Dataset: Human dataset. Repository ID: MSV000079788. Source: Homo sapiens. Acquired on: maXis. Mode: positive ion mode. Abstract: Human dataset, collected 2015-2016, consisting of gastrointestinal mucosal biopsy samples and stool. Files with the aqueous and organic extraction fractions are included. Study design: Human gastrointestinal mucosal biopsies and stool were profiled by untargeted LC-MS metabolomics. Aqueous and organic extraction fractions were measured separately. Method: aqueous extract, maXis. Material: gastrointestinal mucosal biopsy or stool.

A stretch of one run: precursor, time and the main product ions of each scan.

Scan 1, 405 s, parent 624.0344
622.029 100
558.018 4
540.004 12
477.988 6
475.994 3
455.987 3
393.969 3
331.955 2

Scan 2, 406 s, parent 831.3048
823.996 28
823.504 23
772.986 24
716.944 38
716.441 25
630.412 27
356.146 34
244.090 18
243.137 20
242.150 18
216.096 29
215.134 24
205.100 25
201.124 27
187.140 27
187.071 25
186.123 21
173.128 21
136.075 17
129.101 86
120.080 100
102.056 19

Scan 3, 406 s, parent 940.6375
889.023 18
840.390 21
824.507 19
824.009 45
823.499 23
772.984 27
716.941 40
716.440 32
631.425 19
630.417 20
420.699 25
356.146 18
287.096 20
286.139 29
277.120 19
259.107 34
216.096 36
187.070 20
173.128 20
157.096 24
129.102 76
120.080 100

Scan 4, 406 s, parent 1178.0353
1048.084 34
1047.597 94
1047.091 49
1039.584 30
1038.075 34
997.598 29
996.572 68
888.998 33
840.377 28
824.013 35
772.996 32
684.606 29
659.709 28
503.254 29
469.235 29
324.136 27
216.096 34
201.124 37
183.152 42
136.074 39
129.102 100
120.080 75

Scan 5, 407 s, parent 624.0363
624.029 3
622.029 100
558.017 5
540.005 12
477.988 6
475.992 4
455.987 3
413.976 2
393.971 3

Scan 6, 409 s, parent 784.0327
717.431 19
716.952 31
716.444 74
483.327 17
242.150 19
240.136 18
231.107 20
227.101 24
226.116 17
216.098 31
215.140 22
209.094 17
205.099 19
201.123 19
187.140 43
187.069 22
181.100 17
181.061 19
159.079 29
129.101 100
120.080 84
102.053 30

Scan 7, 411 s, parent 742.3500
717.450 34
716.970 38
716.933 35
716.444 70
630.419 32
549.677 30
356.146 42
254.111 29
240.132 30
231.101 29
228.133 37
216.098 38
201.122 30
187.141 36
175.118 32
173.125 33
170.063 28
136.073 34
129.101 100
120.080 95
110.067 32
103.053 40

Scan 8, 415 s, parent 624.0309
624.033 2
622.029 100
558.015 4
540.006 14
477.989 6
475.992 4
455.987 3
413.975 3
393.971 4

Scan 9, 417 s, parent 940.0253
889.538 23
823.999 42
823.492 49
773.480 26
717.450 21
716.949 26
716.432 36
698.408 21
630.922 22
345.141 21
277.116 21
233.059 29
216.097 33
215.137 22
213.085 27
199.069 29
187.142 27
187.070 30
173.128 23
136.075 35
129.103 64
120.081 100

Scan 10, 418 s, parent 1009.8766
997.071 39
889.026 37
840.391 65
823.504 61
773.481 42
717.444 39
716.945 37
716.443 48
693.062 37
657.301 35
541.267 45
471.252 37
364.147 53
356.184 39
277.116 36
242.192 39
242.150 55
216.098 47
215.138 36
136.076 42
129.101 79
120.081 100

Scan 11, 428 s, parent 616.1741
616.174 100
614.172 13
603.318 5
558.172 16
558.019 6
557.157 36
556.165 6
555.159 5
533.345 5
517.089 5
490.940 6
447.088 6
434.453 5
421.905 5
383.718 5
371.977 7
357.033 6
330.905 5
283.077 5
177.116 5
133.085 6
110.077 8

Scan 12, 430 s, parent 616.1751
616.174 100
614.178 8
598.193 1
559.171 4
558.165 16
557.161 47
556.172 2
555.171 4
543.146 2
500.155 1
499.154 1
498.147 3
485.153 1
478.000 1
136.074 1

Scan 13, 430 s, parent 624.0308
624.036 3
622.029 100
558.015 4
541.006 2
540.003 14
477.989 6
475.991 3
455.986 3
415.971 2
393.969 3

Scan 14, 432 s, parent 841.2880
772.895 32
685.834 26
622.028 38
616.183 22
501.269 28
348.087 21
314.147 24
242.143 23
237.133 33
233.165 25
226.115 23
223.102 22
213.085 26
183.151 40
168.117 24
159.089 25
141.104 26
129.102 100
129.067 26
120.082 22
115.086 24
110.071 29

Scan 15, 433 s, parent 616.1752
616.174 100
614.178 6
559.170 3
558.164 16
557.162 46
556.174 1
555.161 2
544.157 1
543.148 1
499.152 2
498.148 4

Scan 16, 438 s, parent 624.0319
624.031 2
622.029 100
558.016 5
540.006 14
477.990 5
475.992 3
413.975 2
393.971 3

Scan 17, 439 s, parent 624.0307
624.032 3
622.029 100
558.015 5
540.005 14
477.991 5
475.993 3
455.986 3
415.973 2
393.970 3

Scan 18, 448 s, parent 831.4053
814.969 24
773.488 32
716.937 47
659.919 28
510.238 26
420.164 27
406.229 33
357.214 26
356.153 26
328.145 28
284.194 25
270.142 25
227.105 38
187.142 26
187.071 25
173.125 28
169.099 47
159.089 24
136.075 37
129.102 100
120.080 76
104.051 26

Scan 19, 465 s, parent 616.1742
616.175 100
614.175 7
585.261 3
559.179 4
558.162 12
557.159 54
555.169 5
499.138 5
492.909 3
492.755 3
492.185 3
477.279 3
474.322 3
448.883 3
427.006 3
409.187 3
406.490 3
357.767 3
169.158 3
129.108 3
121.983 3
92.055 3

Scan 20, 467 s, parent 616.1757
616.174 100
614.171 9
559.172 4
558.165 17
557.163 44
556.164 3
555.167 7
543.141 3
499.153 6
492.923 3
485.335 3
455.998 4
420.096 3
312.104 3
297.776 3
290.944 3
287.133 3
270.123 3
209.101 3
184.981 3
175.088 3
120.085 3

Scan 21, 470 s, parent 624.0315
624.030 2
622.029 100
558.014 6
541.009 2
540.005 14
477.989 5
475.992 4
455.987 2
415.973 3
393.970 3

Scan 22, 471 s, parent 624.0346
624.034 3
622.028 100
558.016 5
540.005 15
477.988 6
475.992 3
455.987 3
415.971 3
413.975 2
393.970 3

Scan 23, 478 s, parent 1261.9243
1092.624 26
1091.590 29
1020.576 29
907.490 44
854.413 29
794.397 56
741.316 26
478.191 34
454.230 45
446.204 27
427.193 26
426.259 31
326.169 100
315.128 32
314.111 25
286.115 26
256.165 32
204.132 37
183.149 37
136.075 24
129.099 24
120.082 32

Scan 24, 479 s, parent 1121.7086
1020.565 54
907.490 40
795.400 33
794.397 62
631.343 51
622.030 38
525.262 42
454.298 33
454.234 86
428.212 39
326.170 100
315.131 43
314.117 80
284.198 76
249.126 38
244.093 42
221.126 35
204.133 47
183.149 56
136.075 64
129.100 100
121.083 33

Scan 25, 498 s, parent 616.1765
616.176 100
614.176 22
567.331 13
559.161 15
558.170 30
557.162 44
540.002 27
497.120 13
477.979 14
472.992 14
445.747 14
409.477 14
407.936 16
355.069 14
332.007 14
297.118 21
290.112 12
273.131 12
248.963 12
196.000 13
172.862 14
133.091 13

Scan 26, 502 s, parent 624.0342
624.034 3
622.029 100
558.015 5
541.009 2
540.005 15
477.988 5
475.995 4
455.987 2
415.973 2
413.976 2
393.971 3
331.951 2

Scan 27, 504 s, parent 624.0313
624.033 3
622.029 100
558.015 4
540.004 13
477.989 5
475.993 4
455.988 3
415.970 2
393.969 3

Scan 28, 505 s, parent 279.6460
254.996 10
240.098 9
216.979 12
214.967 10
210.965 18
198.966 22
192.956 36
184.074 100
181.025 10
180.959 32
166.064 20
162.946 81
156.886 9
154.943 14
136.931 60
135.923 17
131.003 18
130.031 10
124.998 31
118.919 37
112.988 35
104.106 26

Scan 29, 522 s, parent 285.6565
244.023 13
240.028 15
228.981 12
226.013 15
222.022 13
216.981 11
210.967 21
205.942 12
192.955 35
190.918 10
184.071 100
180.956 27
174.954 11
166.062 14
163.956 14
162.944 36
154.940 17
136.931 58
124.999 17
118.920 39
112.990 28
104.105 46

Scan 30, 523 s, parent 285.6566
268.148 11
260.049 10
240.095 11
227.061 11
226.015 11
210.963 14
198.965 17
192.957 18
184.073 100
180.956 44
172.954 10
167.038 12
163.015 12
162.945 19
154.945 21
145.910 12
136.933 34
124.996 15
118.917 21
112.990 68
104.105 39
102.925 12
